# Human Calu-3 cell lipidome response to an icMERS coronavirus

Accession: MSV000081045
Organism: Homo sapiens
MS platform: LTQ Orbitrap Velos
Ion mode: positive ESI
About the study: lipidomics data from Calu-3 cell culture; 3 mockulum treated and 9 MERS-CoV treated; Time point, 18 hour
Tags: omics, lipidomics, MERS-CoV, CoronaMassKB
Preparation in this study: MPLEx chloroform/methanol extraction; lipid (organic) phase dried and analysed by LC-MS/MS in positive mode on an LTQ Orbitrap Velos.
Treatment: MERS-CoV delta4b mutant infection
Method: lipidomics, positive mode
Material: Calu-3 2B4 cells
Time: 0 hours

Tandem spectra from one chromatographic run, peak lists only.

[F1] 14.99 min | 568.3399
184.0131	100
184.8862	2
481.2962	12
550.4088	88
551.3730	12

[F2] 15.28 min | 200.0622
199.0522	1
200.0621	100
200.1015	1
200.1274	1
200.1335	1
200.1606	1
200.2011	34
200.2371	7

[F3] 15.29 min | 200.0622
111.0824	24
139.0737	12
141.1134	5
154.0585	17
158.0457	55
165.2102	16
176.0567	5
177.1321	37
182.1907	100
183.1620	28
197.1420	15

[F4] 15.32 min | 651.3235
169.0800	6
181.2049	6
221.0898	4
257.2402	6
263.1379	9
304.0769	10
309.2256	5
318.3321	6
318.9347	4
338.0321	8
391.4520	7
452.9355	6
457.3690	7
510.5369	6
528.4572	6
545.4167	11
556.7752	7
566.2899	100
577.3143	5
589.4589	4
591.4475	11
593.3684	8
604.5098	6
608.2763	5
615.4176	12
629.1392	13
632.2109	12
633.3432	21

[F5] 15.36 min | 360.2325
121.9109	10
135.0684	9
207.1238	11
216.2495	11
220.2351	16
223.1061	11
230.1299	20
240.2758	15
263.2160	10
275.0919	61
275.8663	19
287.2234	18
297.3342	7
300.1830	17
301.2125	25
302.3344	14
302.9429	9
307.2470	7
313.3701	8
316.1163	8
318.3771	16
319.2327	20
330.4077	46
331.3652	8
332.3864	12
341.2989	8
342.2014	100
343.2838	11

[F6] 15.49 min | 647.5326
140.0867	4
211.0129	3
283.0304	2
414.4046	3
460.4954	3
488.5093	5
508.3891	74
509.2842	3
526.5410	8
534.4378	5
535.4055	100
536.3762	3
545.3440	7
559.2988	3
563.5020	13
564.4742	2
590.3475	5
591.4203	2
600.6461	31
601.6130	3
629.5482	20
630.8876	5

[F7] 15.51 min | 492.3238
311.2732	2
364.3704	4
366.2065	3
374.3646	2
392.4371	2
407.6690	2
418.4823	8
419.2477	4
430.8914	5
433.2722	2
434.3148	7
436.3456	5
448.4648	2
457.6994	3
460.5461	4
474.4484	35
475.3964	100
476.2200	8
483.3662	2
484.1870	18

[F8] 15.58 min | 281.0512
95.0853	2
97.1006	1
109.1010	2
121.1009	1
123.1168	1
137.1321	1
151.1489	1
223.2052	1
225.0658	1
245.2271	1
250.2519	1
263.2371	2
265.0194	2
281.0511	100

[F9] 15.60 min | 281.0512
95.0948	3
109.1095	3
111.0812	3
123.0928	4
155.0336	4
161.1298	3
165.1528	4
169.1210	3
179.1964	3
181.1617	2
189.1209	2
221.1552	5
223.2026	4
225.1081	4
235.2114	13
239.2248	3
245.2573	25
263.2190	100

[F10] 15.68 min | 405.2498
135.0665	3
219.1239	3
291.1943	21
303.1814	100
321.1921	10
375.2515	59
405.2493	3

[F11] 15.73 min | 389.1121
91.0016	5
109.0740	7
122.9866	18
133.0024	8
190.2028	9
191.2083	8
217.1031	5
219.1114	7
233.1628	5
235.1682	8
288.2950	7
300.2807	9
304.9266	13
327.3000	10
329.0973	15
329.8474	6
331.2948	15
332.1036	11
333.2808	9
343.2913	5
345.0028	16
346.1738	7
360.3339	10
361.2896	7
362.1275	8
371.3122	100
372.2674	20
380.8485	6

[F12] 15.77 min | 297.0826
91.0828	2
141.0073	9
167.1187	3
181.0961	15
193.1087	6
205.1044	11
219.1301	100
219.9865	2
279.2366	32
281.0935	28

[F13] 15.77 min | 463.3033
128.9535	18
133.0883	10
164.9197	16
167.9783	12
171.8692	10
224.2421	10
255.9561	11
279.7207	11
298.8143	10
303.1826	19
305.8476	12
375.2509	15
396.7006	11
397.3033	12
442.1667	11
463.3029	100

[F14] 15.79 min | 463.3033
128.8756	6
140.0483	4
164.8266	5
169.2182	3
265.2119	3
291.1845	5
306.8730	6
309.2325	4
319.2577	5
327.2484	3
331.0479	3
347.2093	3
361.2883	4
370.9432	4
383.2161	4
396.8352	3
401.3525	8
403.4577	7
405.2701	100
407.3519	4
417.4854	5
419.0998	9
419.9235	4
421.1494	7
445.3744	66
446.1405	75
447.3559	7
455.0389	68

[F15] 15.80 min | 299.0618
98.0284	23
131.0099	18
134.9658	20
201.0323	21
234.8353	23
264.2400	30
270.2801	55
271.2824	100
281.1335	21
282.2534	32
296.8636	20

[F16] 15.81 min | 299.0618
97.0326	6
109.1171	4
123.1255	4
128.8900	4
152.1300	3
155.0557	3
169.1092	4
181.8377	3
183.1393	3
199.1106	3
211.1555	6
215.2126	4
220.0987	9
221.2288	8
225.2165	5
229.0463	4
239.1360	8
241.1742	3
242.9981	7
253.2041	8
254.9360	3
257.9645	4
263.2059	19
264.2967	10
269.2716	2
271.2869	7
281.2383	100
283.1810	36

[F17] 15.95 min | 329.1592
98.9839	100
101.0239	5
142.8291	7
149.0599	6
174.9920	27
176.9892	10
179.0695	9
187.1118	46
209.0962	20
226.8865	19
262.1003	5
268.2639	36
269.1906	14

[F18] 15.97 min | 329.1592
98.9482	4
165.0529	3
175.1779	10
179.1662	6
185.1171	3
187.1400	24
199.2400	4
203.1621	3
207.1782	10
209.1093	13
213.1598	28
217.0378	16
225.2632	4
229.1937	4
235.0960	3
245.1197	6
251.0005	37
253.0243	54
254.1838	5
255.3100	6
259.1594	8
269.2216	33
271.2304	5
273.0970	100
287.2023	4
297.0312	3
311.3019	34
312.1792	5

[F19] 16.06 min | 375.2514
207.1372	3
259.1440	5
274.1678	7
291.1942	100
318.1808	8
332.2338	3
375.2513	71

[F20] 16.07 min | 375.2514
232.2324	3
259.1458	30
270.9831	3
274.1694	84
275.2137	7
290.2616	5
291.2026	100
292.1635	17
293.1886	2
317.2873	15
318.2919	19
319.2382	4
330.3612	5
331.3722	5
332.3318	3
333.3640	5
357.3035	11
358.3331	3
359.1648	4
360.4000	4

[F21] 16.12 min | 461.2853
107.0067	9
123.1211	11
133.0168	10
190.9198	8
206.0442	7
265.2805	7
267.2900	10
291.3598	7
301.2111	10
303.2696	8
339.2927	19
340.1172	7
341.4222	10
343.3534	10
348.4274	12
361.2169	13
370.8999	9
376.3364	9
387.1816	8
399.3601	11
403.3180	10
404.2542	9
405.3213	16
415.3436	6
420.3277	20
443.3205	100
444.4816	52
453.0159	7

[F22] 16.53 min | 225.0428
91.9538	2
95.0851	3
105.0333	13
108.9042	4
109.1009	3
125.0959	2
132.1066	2
151.1235	3
166.9575	100
168.1380	2
182.1539	5
184.8885	5
184.9706	3
207.0807	11
209.0287	28
211.0086	5

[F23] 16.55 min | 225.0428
80.9921	2
83.0897	8
85.1146	2
99.0347	3
112.9759	12
119.0462	7
121.0573	4
123.1574	15
125.1128	6
129.0613	4
135.0020	6
147.1882	3
149.1064	4
151.0594	6
161.0521	2
165.0036	7
169.1818	9
179.1881	21
181.1501	4
182.1663	5
183.0836	6
189.2020	15
206.1552	2
207.1747	100
208.2073	6
208.9594	75
210.9517	13

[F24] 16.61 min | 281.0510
110.1015	2
111.1143	2
123.0883	5
127.0790	3
135.0440	4
139.1323	3
149.0811	2
151.0799	7
153.1567	6
161.2006	2
175.0686	3
177.0352	3
179.1300	3
193.2061	6
197.1715	7
207.2337	6
223.2734	13
235.2122	18
239.2136	4
245.2672	29
248.9073	2
263.2961	100
264.0315	5

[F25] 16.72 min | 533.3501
173.1916	9
195.0225	30
339.4004	12
376.3590	12
392.4605	8
403.2458	8
417.2062	12
421.3806	13
422.1050	10
433.3862	10
435.4233	52
441.3668	18
446.2347	8
447.8807	7
449.2022	10
463.4911	10
471.4765	17
473.1915	37
474.7074	10
475.5172	27
477.4264	30
479.5282	13
494.0935	10
497.7052	14
515.3428	100
516.3413	31
517.2171	15
525.2647	65

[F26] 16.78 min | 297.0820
123.0165	5
137.1559	4
151.1143	3
167.0623	3
177.1230	2
179.2091	4
181.0553	6
193.1747	4
205.0952	4
209.2160	3
211.1827	2
219.1353	25
233.2551	4
243.2185	4
251.2630	3
261.2216	12
279.2455	46
280.2437	3
281.0697	100

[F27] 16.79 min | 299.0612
95.0852	29
97.1029	20
97.1046	20
139.8320	21
158.1199	19
247.0787	20
247.8448	20
271.2832	100
281.2006	18

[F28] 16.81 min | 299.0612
99.1166	3
110.0843	2
131.1400	2
138.1014	3
157.0918	4
171.0468	2
175.1902	3
177.1694	3
183.2173	6
187.1497	2
191.1119	4
193.0524	4
195.2175	2
199.1189	4
215.2358	3
227.1451	2
229.1979	4
241.2351	5
243.2520	22
249.2668	3
253.2516	9
255.1622	3
263.2611	41
270.2964	10
281.2161	100
282.2724	27
283.1664	58

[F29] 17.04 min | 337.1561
109.1011	5
121.1013	5
123.1168	3
133.8308	3
135.0798	4
149.1327	3
165.7999	2
319.2619	4
337.1559	100

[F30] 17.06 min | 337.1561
97.1141	5
109.1391	5
111.0025	6
135.1585	6
137.1123	3
138.0750	3
168.1326	4
173.0941	3
179.1428	3
181.1363	3
191.1901	3
193.1572	7
207.0364	3
209.2047	3
215.1642	6
249.2557	16
253.1161	5
261.2374	5
263.2541	4
277.2907	10
279.2733	21
281.2998	9
291.2824	10
295.1959	8
301.2814	15
309.3255	3
319.2555	100
320.2209	6
